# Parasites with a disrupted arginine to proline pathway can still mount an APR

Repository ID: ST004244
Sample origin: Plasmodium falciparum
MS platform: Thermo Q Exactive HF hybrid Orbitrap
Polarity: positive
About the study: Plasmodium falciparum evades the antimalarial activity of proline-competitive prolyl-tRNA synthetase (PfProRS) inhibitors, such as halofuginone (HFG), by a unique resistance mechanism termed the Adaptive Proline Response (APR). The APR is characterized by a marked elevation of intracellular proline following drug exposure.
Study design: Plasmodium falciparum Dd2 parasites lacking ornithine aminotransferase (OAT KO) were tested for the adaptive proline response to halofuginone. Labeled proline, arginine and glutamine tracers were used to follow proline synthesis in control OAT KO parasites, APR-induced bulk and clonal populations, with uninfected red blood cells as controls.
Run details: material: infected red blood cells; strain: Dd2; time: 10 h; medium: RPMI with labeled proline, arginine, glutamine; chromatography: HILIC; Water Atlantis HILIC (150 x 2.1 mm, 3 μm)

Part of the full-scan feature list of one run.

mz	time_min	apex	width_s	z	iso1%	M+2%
320.258	6.02	6.5e6	7	1	23	3
186.221	6.03	5.6e7	2	1	13	1
320.294	6.03	1.3e7	4	-	-	-
198.185	6.03	5.1e6	2	1	14	1
187.225	6.05	5.6e6	2	-	-	-
320.294	6.07	1.4e7	4	1	23	3
316.320	6.07	4.0e6	5	1	20	-
306.242	6.09	6.6e7	9	1	20	2
198.185	6.09	5.1e6	5	-	-	-
360.289	6.09	4.6e6	11	1	24	3
214.089	6.10	3.0e7	51	-	-	-
112.050	6.11	3.8e6	3	-	-	-
288.289	6.12	1.6e7	6	1	19	-
530.287	6.13	7.0e6	3	1	28	5
186.221	6.15	2.2e7	10	-	-	-
198.185	6.15	5.0e6	8	-	-	-
332.258	6.17	1.4e7	14	1	23	2
292.226	6.20	7.7e7	9	1	20	2
362.268	6.20	4.0e6	11	1	22	-
130.159	6.23	4.7e6	2	1	8	-
112.050	6.23	4.3e6	3	-	-	-
362.304	6.27	8.5e6	11	1	26	-
348.252	6.28	6.2e6	12	-	-	-
196.169	6.28	3.7e6	4	-	-	-
186.221	6.33	1.7e7	10	1	13	-
279.214	6.33	1.2e7	3	-	-	-
198.185	6.34	5.2e6	7	-	-	-
278.211	6.36	6.9e7	8	1	19	1
364.284	6.38	5.6e6	8	-	-	-
334.273	6.39	2.5e7	11	1	22	2
334.237	6.40	4.8e6	13	1	20	-
364.320	6.40	4.0e6	7	-	-	-
198.185	6.43	4.9e6	1	-	-	-
350.268	6.45	1.0e7	11	1	21	-
198.185	6.47	5.1e6	3	-	-	-
264.195	6.48	4.7e6	1	-	-	-
198.185	6.52	4.9e6	2	-	-	-
186.221	6.53	1.5e7	15	1	10	-
320.221	6.53	4.3e6	13	1	20	2
376.284	6.53	4.1e6	11	-	-	-
198.185	6.55	5.0e6	3	-	-	-
336.253	6.57	9.3e6	6	1	22	2
264.195	6.57	5.7e7	4	1	17	-
264.195	6.59	6.4e7	3	1	18	1
195.036	6.59	5.4e6	9	-	-	-
198.185	6.59	5.3e6	3	-	-	-
196.169	6.59	3.8e6	3	-	-	-
124.087	6.61	3.8e6	2	-	-	-
336.289	6.62	1.2e7	9	1	23	2
198.185	6.64	4.5e6	4	1	1	-
782.567	6.72	2.5e7	4	1	48	-
780.552	6.72	6.9e6	3	1	47	-
186.221	6.74	5.9e6	2	-	-	-
788.613	6.75	6.8e7	4	1	45	12
786.598	6.75	5.4e7	4	1	47	-
784.583	6.75	2.2e7	4	1	48	-
774.598	6.77	1.3e7	3	1	50	12
772.583	6.77	3.8e6	4	1	51	-
214.089	6.79	2.3e7	2	-	-	-
84.508	6.79	4.5e6	4	-	-	-
760.582	6.81	2.2e8	4	1	47	12
758.567	6.81	6.4e7	4	1	47	-
84.508	6.81	6.5e6	4	-	-	-
746.568	6.81	1.5e7	4	1	45	-
756.551	6.81	1.1e7	4	1	42	-
186.221	6.83	4.8e6	2	-	-	-
748.584	6.83	4.6e6	3	1	44	12
732.552	6.84	4.2e7	3	1	45	-
730.537	6.84	6.3e6	3	1	46	-
734.567	6.85	8.4e7	3	1	44	11
214.089	6.85	1.7e7	3	1	0	-
720.552	6.86	8.3e6	3	1	40	9
186.221	6.87	7.1e6	2	-	-	-
198.185	6.87	4.0e6	2	-	-	-
704.521	6.87	4.3e6	3	1	42	-
706.536	6.89	1.2e7	3	1	41	10
322.237	6.89	3.8e6	14	1	20	-
250.180	6.90	1.2e7	2	-	-	-
174.136	6.90	5.9e6	1	-	-	-
214.089	6.93	2.4e7	9	-	-	-
173.130	6.94	4.4e6	4	-	-	-
174.136	6.94	4.3e7	4	1	10	-
128.131	6.95	8.9e6	4	1	9	-
250.180	6.96	4.6e7	3	1	17	-
198.185	6.96	4.1e6	6	-	-	-
186.221	6.96	7.3e6	8	1	0	-
250.180	6.97	5.1e7	3	1	16	1
251.183	6.99	7.3e6	1	1	7	-
198.185	6.99	4.0e6	1	1	14	-
198.185	7.02	4.2e6	2	-	-	-
214.089	7.03	2.1e7	4	-	-	-
152.107	7.03	1.6e7	1	-	-	-
186.222	7.04	7.3e6	15	-	-	-
152.107	7.07	4.5e7	2	1	10	-
622.443	7.08	6.8e6	4	1	33	7
91.054	7.08	4.8e6	4	-	-	-
303.206	7.08	4.0e6	4	1	20	-
152.107	7.08	4.6e7	3	1	10	-
153.110	7.10	4.2e6	3	-	-	-
308.221	7.11	7.2e6	6	1	19	2
